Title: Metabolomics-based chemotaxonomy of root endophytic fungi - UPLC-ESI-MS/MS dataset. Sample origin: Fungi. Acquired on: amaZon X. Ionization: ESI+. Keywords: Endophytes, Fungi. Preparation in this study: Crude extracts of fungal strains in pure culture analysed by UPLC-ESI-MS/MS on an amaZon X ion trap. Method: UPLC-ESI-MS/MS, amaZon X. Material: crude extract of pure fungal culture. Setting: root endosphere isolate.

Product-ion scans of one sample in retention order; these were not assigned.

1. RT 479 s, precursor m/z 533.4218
             m/z    intensity [%]
        198.0590                6
        262.0209                6
        264.8381                6
        277.0349                6
        281.1569                6
        284.0647               17
        290.0441                9
        291.1714                6
        301.0720               12
        339.1277               11
        353.2562                9
        371.2587                6
        401.1978                9
        420.1368                9
        431.3657                7
        437.2314               11
        448.1458                8
        453.4291                6
        455.2844                8
        466.1282               60
        471.1638                8
        474.0400                6
        478.2793               11
        486.0259                7
        489.2211               10
        495.0399                6
        496.1438                8
        503.1321                6
        514.1642               14
        515.3023              100
        515.9213                6
        516.2103               28
        516.4265                7
        517.1125               12
        518.2612                9
        523.1780                6

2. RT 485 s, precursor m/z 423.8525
             m/z    intensity [%]
        165.1894                8
        195.0400               19
        215.1042               11
        217.1469                9
        227.1136               10
        236.0189                8
        241.1334               12
        251.0950               17
        261.1297               13
        265.1624                8
        267.0804               11
        269.1303               13
        279.0647                8
        281.1113                7
        285.1464               10
        293.1292                7
        297.0379                9
        298.1667                7
        299.1255                8
        307.0814               27
        323.1665                9
        337.1326               17
        349.1213                8
        353.1477               11
        362.1103               19
        363.1861               12
        367.1535               10
        377.2146               10
        379.2124                8
        387.3340               17
        389.2645               25
        392.1290               16
        404.3037                8
        405.2477              100
        406.2799               29
        407.2954              100

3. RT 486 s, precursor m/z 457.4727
             m/z    intensity [%]
        145.1667                3
        171.1325                3
        223.1698                3
        225.1320                3
        249.1686                3
        265.0569                5
        267.1464                7
        283.1262                3
        285.0695                9
        286.1703                3
        299.1208                3
        301.1215                4
        314.2953                3
        365.1632                7
        366.3047                3
        375.2038                5
        379.2476                3
        383.2318                3
        393.2261               21
        394.2133                5
        395.2457                3
        396.1937                3
        403.2969               10
        404.2190                4
        405.2648                4
        410.9344                3
        411.2329                4
        412.3005                7
        420.1860                4
        421.2100               56
        422.1940               10
        423.2983               11
        438.2486               12
        439.2356              100
        440.2756               26
        441.2753               17

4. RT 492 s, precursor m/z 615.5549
             m/z    intensity [%]
        241.1041                7
        272.0480                3
        284.0594                3
        331.1106                4
        336.1882                4
        340.1399               62
        341.1570               14
        352.2150                2
        399.2223               28
        400.1460                9
        518.2024                4
        519.2381                2
        535.2920                6
        536.2043               34
        537.1930               12
        538.1814                4
        553.2054              100
        554.1952               35
        555.1998                5
        597.1541               44
        598.0889               18
        598.2626                2
        599.1174                6

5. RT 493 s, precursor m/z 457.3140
             m/z    intensity [%]
        183.0755                4
        214.1174                6
        227.0880                4
        273.1262                4
        277.1725                5
        285.1357                6
        291.1337                4
        293.1942                6
        299.1645                5
        319.2882                4
        324.0941               25
        327.1442                4
        365.3024                4
        369.2152                4
        375.2239                5
        383.1629                4
        384.1245                4
        389.1331                6
        390.0695                6
        393.2446               13
        403.2362                8
        409.2386                7
        410.3772                4
        411.1909                7
        412.2214                4
        413.2062                5
        419.2268                6
        421.2307               53
        422.3011               13
        423.2295                9
        427.2674                5
        437.2730               18
        438.2306               23
        439.2362              100
        440.2552               33
        441.2276                8

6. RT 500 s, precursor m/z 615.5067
             m/z    intensity [%]
        241.1176               15
        242.1082                4
        313.0590                7
        331.0873                3
        340.1381               21
        341.1600                8
        399.1764               15
        400.2744                4
        468.0845                3
        485.1375               21
        486.1567                9
        487.1424                4
        518.1964                8
        519.2169                5
        529.0515                3
        532.1429                3
        535.1712                8
        536.1295               14
        536.2765                4
        537.2019                4
        553.2274              100
        554.2375               32
        555.1995                5
        562.2254                4
        568.0915                3
        570.3126                3
        572.2610                3
        579.2502                4
        580.1825                8
        581.2026                3
        587.3249                3
        596.2207               11
        597.1567               65
        597.7451                3
        598.1177               39
        599.1851               16

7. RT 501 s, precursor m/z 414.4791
             m/z    intensity [%]
        284.1374                2
        299.0568                2
        313.1004                3
        314.0711               22
        315.0453                4
        328.0374                2
        346.0745               18
        358.0449                3
        368.0950                5
        382.1010              100
        383.0936               19
        395.2793                3
        396.1135                2
        397.1138                3

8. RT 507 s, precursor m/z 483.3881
             m/z    intensity [%]
        238.9942               12
        259.0532                8
        269.0332                5
        270.0121               15
        271.0590                5
        282.0222                5
        299.0436               52
        300.0766               13
        318.3346                5
        321.0331               10
        338.1633                9
        350.0854                5
        352.1238                5
        382.1633               15
        389.1938                6
        394.2062                4
        395.2013                6
        399.2766                8
        405.1810               13
        416.0520               10
        420.5014                5
        423.1389              100
        424.1452               24
        425.0912                7
        425.2400                6
        426.1930                6
        438.1001                6
        440.2201                7
        448.2302                7
        449.2169                5
        449.7427                7
        450.1404               12
        464.2495               18
        465.2556               98
        466.2875               90
        467.2392               66

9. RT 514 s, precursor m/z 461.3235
             m/z    intensity [%]
        165.1389                3
        229.1357                2
        231.0826                5
        247.0927                4
        251.0583                2
        261.1234               10
        265.2742                2
        269.1144                2
        281.0916                3
        285.1317                2
        297.1125                6
        299.1245                9
        300.1606                3
        315.0876                3
        317.1214                3
        321.1362                3
        325.1331                2
        327.1149                2
        367.1670                4
        371.1445                3
        377.2654                3
        393.2518                3
        395.2424                4
        405.2707                9
        406.2691                4
        407.2608                6
        415.1445                4
        423.2774               40
        424.2867               15
        425.2713               18
        426.2251                5
        441.2717              100
        442.2510               37
        443.2284               30
        444.2412                7
        445.2036               14

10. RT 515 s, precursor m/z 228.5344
             m/z    intensity [%]
        114.0532               36
        156.9903               19
        175.0237               12
        181.0200               20
        191.1312               86
        198.1756               11
        209.1301              100
        218.9279               15

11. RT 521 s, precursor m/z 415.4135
             m/z    intensity [%]
        117.0741                5
        119.1187              100
        120.1365               13
        126.9996                8
        133.0699               15
        144.9746                2
        151.0298                3
        247.0296               12
        248.1001                4
        257.1810                3
        259.0760               10
        277.1389               11
        279.1285                9
        295.0576               29
        295.8421                4
        363.1793                3
        379.3016                5
        382.1410                3
        397.1830               16
        398.2032                8

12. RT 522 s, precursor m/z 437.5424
             m/z    intensity [%]
        169.9410                5
        197.0215                5
        201.2413                4
        213.1900                4
        225.2405                6
        259.2094                4
        260.1155                4
        265.1607                5
        281.1339                8
        282.1461                5
        283.1200               10
        284.1761                9
        289.0852                4
        297.2022                4
        300.8032                4
        303.0500              100
        304.0697                7
        309.2107                7
        312.1155                4
        333.0482                9
        350.2094                4
        352.2726                4
        353.0529                5
        365.1943                5
        377.1234                5
        379.2617                5
        383.0586                6
        393.3010               10
        403.2453               17
        407.1922               18
        409.0530                4
        411.1564               14
        418.6502                5
        419.2502               11
        419.8355                4
        421.1772               35

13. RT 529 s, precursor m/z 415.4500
             m/z    intensity [%]
        119.0852              100
        120.1478                6
        127.0857                9
        130.1191                8
        133.0829               20
        145.0203                7
        151.0097                4
        157.0715                5
        169.0391                5
        184.0311                6
        185.0930                6
        198.1044               54
        200.0693                4
        241.0807                6
        246.9563               14
        258.9779                8
        269.0928               15
        277.1179                7
        279.0226                4
        285.0497                5
        295.0331               38
        296.0721                4
        301.1292                8
        318.1744                4
        330.0546                9
        343.0753                4
        346.0020                7
        347.1046                5
        348.0488               43
        353.1433                4
        360.0846               30
        370.1766                5
        382.0973               15
        397.1672               23
        398.1811               24
        399.1235                5

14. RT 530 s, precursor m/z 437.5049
             m/z    intensity [%]
        187.0587               18
        198.1085               22
        247.1494               14
        259.1263               16
        267.0608               19
        268.1367               17
        279.1303               18
        281.1996               15
        282.0784               18
        303.0831              100
        304.1489               21
        309.0614               14
        310.0869               22
        311.1349               13
        313.1187               14
        322.1350               16
        323.0523               54
        324.1180               18
        327.2232               19
        339.2466               17
        349.1370               16
        367.2052               22
        370.1859               16
        373.0953               20
        377.0904               18
        378.0898               15
        379.2111               17
        392.1507               19
        393.1778               33
        401.2228               23
        403.2426               30
        407.1065               17
        418.2213               24
        419.1775               82
        420.1523               42
        421.1814               64

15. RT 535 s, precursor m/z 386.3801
             m/z    intensity [%]
        130.0699               10
        157.0907                6
        169.0663               10
        170.0641                3
        183.0348                4
        184.1444                3
        198.0889               57
        199.0905                7
        225.1249               11
        251.1308                6
        284.0823                3
        286.1006                3
        297.0870                3
        300.0792                4
        312.1176                4
        318.0921               38
        319.0670                5
        330.1257              100
        331.1136               19
        340.1910                6
        342.2534                3
        353.1124                3
        368.1473               22
        369.1731               17
        370.2321                2

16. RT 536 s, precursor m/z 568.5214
             m/z    intensity [%]
        236.1340                7
        272.2363                3
        485.1047                2
        514.3481                4
        515.3411                3
        531.2902                5
        532.3043               56
        533.2987               23
        534.2844                6
        549.3116                9
        550.3016              100
        551.2775               41
        552.2408                5

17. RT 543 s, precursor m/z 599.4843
             m/z    intensity [%]
        210.0278                3
        215.0629                3
        228.9885                3
        243.0307               10
        255.0854                4
        257.0165                5
        271.0985                6
        285.0724               14
        295.0527                5
        313.0748              100
        314.0822               14
        315.0831               15
        331.0913               11
        332.1158                3
        565.2329                3
        581.1738                8
        582.1849                2

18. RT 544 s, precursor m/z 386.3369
             m/z    intensity [%]
        120.1202               32
        169.0360               12
        198.0962               57
        214.1021               15
        225.1780               11
        227.0695                9
        241.0892               12
        254.9612               10
        270.2094                9
        271.0670               16
        297.1472               10
        297.9366               10
        299.0854               22
        313.3328                9
        317.0853               11
        324.2863              100
        325.2612               35
        326.0842                9
        329.1187               18
        330.0757               82
        339.1115               25
        341.0902               12
        342.3899               81
        349.1635               18
        353.1115               10
        353.9825               23
        359.2127               11
        365.6687               11
        366.1340               13
        367.0984               29
        367.3137               10
        368.1413               35
        368.3651               13
        369.1459               59
        384.0453               11
        384.7929               10

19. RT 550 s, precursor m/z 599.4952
             m/z    intensity [%]
        205.0219                5
        229.0229                8
        233.1232                5
        243.0380               11
        245.1083                7
        257.1064               14
        271.0350                5
        285.0749               13
        287.1437                5
        295.1280                7
        313.0822              100
        314.0756                8
        315.1140               47
        316.2332                5
        331.0670               12
        332.0702                5
        449.2092                5
        467.1443                5
        481.2374                6
        497.1670                6
        498.1365                5
        530.1539                5
        533.6882                6
        537.1843                9
        551.1786                5
        561.2131                5
        562.2071               11
        563.2882               14
        564.1821                5
        579.0808                5
        580.2163               21
        581.1787               29
        581.9989                7
        582.2109               12
        582.5214                7
        583.2422               19

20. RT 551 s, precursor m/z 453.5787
             m/z    intensity [%]
        187.1125               23
        189.1261               20
        191.2018               20
        203.1299               57
        213.1172               16
        217.1357               36
        242.1638               42
        243.1759               15
        267.1183               15
        269.2491               20
        279.1944               14
        297.2378               81
        298.1947               26
        299.2458               24
        323.2032               16
        324.1498               37
        338.0631               19
        339.1285               14
        343.1665               91
        353.2349               15
        355.2067               33
        356.2388               14
        365.1513               27
        383.2049               15
        391.3206               43
        407.3118               77
        409.2850               96
        410.2834               23
        419.2569               56
        421.0956               15
        425.2779               34
        433.2847               21
        434.2563               20
        435.2454              100
        436.2928               38
        437.2779               54

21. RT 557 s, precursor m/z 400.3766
             m/z    intensity [%]
        130.0792                8
        157.0923                5
        169.0569                6
        183.0744                4
        184.1125                4
        185.1116                3
        198.0949               53
        199.1290                9
        225.0880               16
        251.0546                3
        298.1103                3
        314.1669                6
        315.1441                3
        326.1429                3
        332.1076               31
        333.1528                6
        344.1337              100
        345.1034               19
        367.1372                3
        382.1870               21
        383.1939               18
        384.1931                2

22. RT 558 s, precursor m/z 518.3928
             m/z    intensity [%]
        184.0950               33
        283.2093                2
        302.0219                5
        325.1425                3
        342.0909                4
        343.1760                2
        355.2095                2
        390.6781                2
        391.1172                2
        415.9601                3
        430.3689                3
        456.0658               22
        457.0516                6
        475.5186                4
        483.2587                5
        488.3589                2
        499.1895                8
        500.2810              100
        501.2972               31
        502.2090                6
        503.2179                2

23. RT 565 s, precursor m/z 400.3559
             m/z    intensity [%]
        130.0580                6
        144.0270                4
        157.0894                5
        169.0916               13
        183.0682                5
        184.1614                3
        185.1806                4
        186.0593                2
        198.0805               69
        199.1111               14
        200.0621                2
        225.1228               13
        251.0685                5
        252.0858                2
        256.1234                4
        269.0575                2
        298.1653                7
        299.1364                2
        300.0963                4
        314.1203                5
        326.1163                3
        332.1166               60
        333.1099                6
        336.2453                2
        344.1317              100
        345.1284               14
        354.1589                6
        356.1328                2
        365.1622                2
        367.0843                3
        381.1995                7
        382.1817               32
        383.1773               22

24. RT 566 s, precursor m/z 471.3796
             m/z    intensity [%]
        203.0990                3
        217.1315                3
        225.2195                5
        231.1036                3
        234.9404                3
        266.8356                3
        285.1239                2
        297.1827                5
        299.1969                2
        308.1290                3
        334.0774                3
        335.0807                6
        339.2144                4
        343.2126                5
        349.1932               18
        350.1092                7
        377.1664                4
        378.1711                4
        402.0867               14
        403.1074               11
        407.2604               10
        408.2718                5
        409.3080                5
        414.0646               20
        415.0419                5
        425.3093               31
        426.2749                6
        435.2712                8
        436.4001                4
        437.1900                6
        442.0870                4
        451.3716                5
        452.2791               13
        453.2404              100
        454.2657               34
        455.3480                5

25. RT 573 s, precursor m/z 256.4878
             m/z    intensity [%]
        109.0701               13
        123.0840               21
        139.0831                3
        151.0531               13
        157.0529                6
        159.0845               17
        169.1780               20
        171.0539               35
        178.0836                7
        185.0215               23
        197.0054               23
        199.0220               11
        199.2126               12
        208.9280               19
        210.0530               41
        212.0059               41
        213.0528               15
        219.2027               74
        220.0216               24
        220.2722                4
        233.8297                6
        236.8038               12
        237.2171              100
        238.2024               48
        238.8479                6
        239.1243                5

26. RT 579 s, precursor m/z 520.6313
             m/z    intensity [%]
        184.0174              100
        185.0540                5
        501.3154                2
        502.2559               83
        502.9999                2
        503.2718               29
        504.3425                4

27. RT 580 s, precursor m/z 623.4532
             m/z    intensity [%]
        295.1674                3
        351.1157                5
        369.1394               37
        370.1028                8
        405.1809                6
        415.1781                2
        423.1955              100
        424.1223               23
        441.1844               19
        445.2324                3
        477.2229               56
        478.1914                5
        495.2310               55
        496.1561               10
        507.2869                4
        508.3504                2
        533.2093                2
        551.1821               73
        552.1605               29
        569.1746               76
        570.1803               17
        571.1437                3
        603.2419                3
        604.4118                3
        604.9920                2
        605.2230                3
        621.3602                2

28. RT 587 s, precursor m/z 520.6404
             m/z    intensity [%]
        184.0591               30
        365.1424                4
        502.3021              100
        503.2666               33
        504.3072                6

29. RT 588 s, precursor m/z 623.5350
             m/z    intensity [%]
        220.0988               13
        295.0880               16
        323.0496               18
        330.8657               17
        331.1101               13
        332.0792               15
        352.1058               14
        369.1888               50
        386.1040               33
        419.2458               23
        423.2106              100
        424.1104               31
        440.1551               16
        457.4135               14
        477.2800               23
        478.2581               23
        485.1402               14
        495.1934               20
        506.1212               20
        507.2308               19
        510.1742               22
        537.0662               17
        551.1885               73
        567.3281               15
        569.1948               59
        570.1616               21
        575.2509               18
        576.1520               29
        577.0850               37
        589.2472               34
        597.3192               15
        603.2979               13
        604.2565               71
        605.2847               97
        606.1486               30
        607.3210               21

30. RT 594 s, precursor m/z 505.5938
             m/z    intensity [%]
        252.1684                2
        263.2610                3
        299.1418               53
        300.2034                9
        301.2238                3
        337.0333                3
        340.4063                3
        348.1434                8
        349.1380               84
        350.1319               27
        351.1470               10
        369.2394                3
        377.1712                3
        419.3181                3
        420.0837                5
        423.9771                2
        424.2537                3
        425.1563                3
        428.4908                3
        436.9355                2
        442.3029                6
        443.2798                6
        445.2354                4
        459.9948                6
        461.1689                3
        468.2098                4
        469.1893                3
        470.9935                3
        486.2639               19
        486.7972                4
        487.2064               15
        488.1512               13
        489.2187              100
        490.1855               12
        493.7060                3
        497.2095                2
